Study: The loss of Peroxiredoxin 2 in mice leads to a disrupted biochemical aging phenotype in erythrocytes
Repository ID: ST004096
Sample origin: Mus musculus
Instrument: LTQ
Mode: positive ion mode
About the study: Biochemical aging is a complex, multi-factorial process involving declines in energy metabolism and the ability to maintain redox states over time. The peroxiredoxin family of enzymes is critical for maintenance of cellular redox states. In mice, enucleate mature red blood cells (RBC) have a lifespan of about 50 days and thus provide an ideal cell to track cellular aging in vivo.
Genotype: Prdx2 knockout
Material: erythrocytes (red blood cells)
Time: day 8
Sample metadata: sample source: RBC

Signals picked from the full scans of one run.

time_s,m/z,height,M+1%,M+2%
268,627.6,1.2e4,-,-
268,309.1,1.4e4,-,-
268,353.2,1.4e4,-,-
268,625.8,1.3e4,50,-
268,447.3,1.2e4,-,-
268,347.1,3.5e4,-,-
268,348.0,1.7e4,-,-
268,293.2,1.4e4,-,-
268,352.2,1.3e4,-,-
268,349.1,1.1e4,-,-
269,640.6,2.2e4,-,-
269,348.2,1.6e4,-,-
269,410.3,2.9e4,-,-
269,538.5,1.4e4,-,-
270,220.0,4.5e4,-,-
270,192.1,3.4e4,-,-
270,453.2,2.6e4,-,-
270,174.2,5.8e4,-,-
270,230.1,3.8e4,-,-
270,315.2,2.1e4,-,-
270,404.1,1.3e4,-,-
270,409.1,2.4e4,-,-
270,403.2,1.7e4,-,-
270,445.1,1.5e4,-,-
271,810.9,6.4e4,-,-
271,826.3,4.1e4,-,-
271,475.3,3.9e4,45,-
271,431.3,3.9e4,39,-
271,273.1,3.8e4,-,-
271,453.9,3.6e4,-,-
271,259.2,3.1e4,-,-
271,433.3,2.7e4,29,-
271,447.3,2.1e4,34,-
271,455.0,2.1e4,-,-
271,305.2,2.1e4,-,-
271,504.1,2.1e4,-,-
271,828.1,1.9e4,-,-
271,523.9,1.8e4,-,-
271,303.2,1.7e4,-,-
271,505.2,1.5e4,-,-
